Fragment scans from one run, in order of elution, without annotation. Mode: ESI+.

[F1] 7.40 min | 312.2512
strong (>30%): 119.0787 131.0806 133.0945 135.1103 137.0905 139.0018 140.9791 147.1132 149.1266 154.9964 155.0994 159.9791 161.1265 163.1083 164.8683 165.1234 169.1181 171.1110 173.1273 177.1200 179.1012 179.9805 185.8895 199.1412 203.0801 207.0299 207.1693 212.1975 215.1757 217.1901 227.8780 237.8736 247.2010 255.2277 259.2032 277.2131

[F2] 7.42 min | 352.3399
strong (>30%): 131.9227 137.0902 141.1224 149.0909 154.1165 155.1007 166.9973 168.0595 168.8616 169.0140 172.1282 172.8570 175.1068 178.9187 185.8867 195.9531 203.9777 209.1137 209.1277 220.8650 222.8992 225.0400 227.1959 228.2007 228.8686 240.8219 254.9346 261.0170 262.0229 267.8414 273.1810 276.2347 279.2493 281.1724 293.2089 337.1201

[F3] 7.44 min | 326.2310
strong (>30%): 133.0955 134.1011 135.1094 137.0899 138.9669 139.1063 140.1005 147.1109 149.1272 153.0845 155.1017 161.0905 163.1069 172.1286 172.8560 175.1443 177.1219 181.1170 191.1004 193.1179 197.0450 207.0991 227.1982 247.2020 273.1811 275.1982 277.2106 292.2220 293.2062
medium (5-30%): 135.0750 145.0950 158.1499 159.9651 179.0995 198.9503 259.2017

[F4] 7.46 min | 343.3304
strong (>30%): 240.2288
medium (5-30%): 135.0741 135.1117 155.1012 172.8567 183.1702 241.2326 256.2594 308.2922
weak (<5%): 121.0977 149.1266 154.1173 177.1224 179.1388 185.1285 243.2071

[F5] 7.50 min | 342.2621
strong (>30%): 240.2283
medium (5-30%): 119.0798 133.0952 139.0697 145.0582 145.0960 147.1105 149.1252 154.9967 161.1269 173.1282 200.1587 219.2064 230.8894 241.2316 280.2591 308.2930 309.2952 325.2905
weak (<5%): 137.0904 157.0289 161.0894 163.1431 167.1022 171.1436 187.9274 190.9285 193.1159 196.8809 207.9288 212.8760 261.2176 263.1983 278.2442 340.2245

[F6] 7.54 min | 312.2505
strong (>30%): 123.1111 133.0954 147.1111 151.1065 155.0998 165.1212 167.1017 173.1279 175.1424 177.1212 178.9158 179.1389 181.1166 189.1201 237.8739 247.2004 275.1982
medium (5-30%): 121.0972 135.0746 135.1101 139.1052 141.0843 149.0903 149.1271 161.1263 164.8680 165.9426 167.1361 172.1276 179.1005 185.8883 199.1438 219.1339 232.0207 233.1887 254.8662

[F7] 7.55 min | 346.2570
strong (>30%): 240.2279
medium (5-30%): 123.1109 133.0952 135.0744 135.1097 137.0908 143.0802 147.0745 148.9316 154.1534 155.1048 155.8544 163.1425 169.1188 170.8613 172.1263 172.8573 173.8641 175.8573 176.9372 183.1684 188.8703 194.9356 200.1602 200.8639 201.1617 217.1897 225.0401 227.1971 241.2320 247.2031 255.8268
weak (<5%): 117.0630 217.9550 233.8701 308.2920

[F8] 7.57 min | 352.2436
strong (>30%): 311.3105 329.3215
medium (5-30%): 127.0880 185.1664 199.1831 292.2242 293.2097 309.2943 312.3140 330.3244 331.3210 350.2283 352.2454
weak (<5%): 151.0906 236.1237 259.2427 275.1985 279.0292

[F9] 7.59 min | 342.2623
strong (>30%): 226.2494 240.2286
medium (5-30%): 119.0796 121.0961 123.1121 135.1109 141.0845 143.0798 147.1114 149.0903 149.1264 151.1058 154.1175 155.1045 155.1198 161.1271 165.1227 169.1177 170.1132 171.9457 172.1271 173.8655 177.1580 181.1175 183.1691 183.8629 188.8981 193.1537 194.9377 200.0093 241.2334 243.2077 261.2184 291.1920 308.2922
weak (<5%): 300.2331

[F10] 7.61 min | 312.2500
strong (>30%): 147.1114 149.0913 165.1223
medium (5-30%): 121.0977 123.0746 123.1137 133.0955 135.0167 135.0741 135.1103 139.1073 151.0691 151.1060 155.1034 158.9564 159.1113 161.0912 162.1304 163.1460 164.8659 166.1262 170.1139 171.1098 172.1279 179.1403 181.1174 191.1739 191.8516 219.2058 255.2285 270.2758 275.1962 277.2135 278.2179 293.2074 295.2260

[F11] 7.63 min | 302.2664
strong (>30%): 121.0965 164.9149 172.8576 189.8624 194.9369 204.9316 241.2116 256.2605
medium (5-30%): 113.0514 133.0961 135.1097 143.0818 143.9947 155.1001 158.0446 163.1057 168.0035 170.0195 174.0096 174.9001 176.9250 178.9166 184.8609 185.0928 186.9412 189.9217 194.1084 196.8820 196.9376 199.8522 208.8799 212.2320 213.0496 226.0494 227.0338 227.0570

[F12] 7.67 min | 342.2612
strong (>30%): 240.2285 261.2191 277.2132 278.2453 279.2291 296.2555
medium (5-30%): 121.0956 135.0743 141.1212 149.0905 152.1023 153.0855 155.1014 161.1275 165.0857 170.1123 172.1287 177.1591 184.1284 185.1124 212.8759 217.9518 233.2228 241.2309 243.2084 259.2025 262.2219 263.2328 280.2310 280.2607 282.2744 293.2082 294.2403 298.2723 325.2534 325.2891

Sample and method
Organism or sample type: Aspergillus niger
Acquired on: impact II
Study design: Aspergillus niger ATCC 1015 was grown in three different media (YPD, AF6 and EG:JM) to compare its metabolite profiles.
Run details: strain: ATCC 1015; medium: AF6
Dataset: Aspergillus niger ATCC 1015 in different media
Keywords: Aspergillus niger ATCC 1015, Aspergillus
Repository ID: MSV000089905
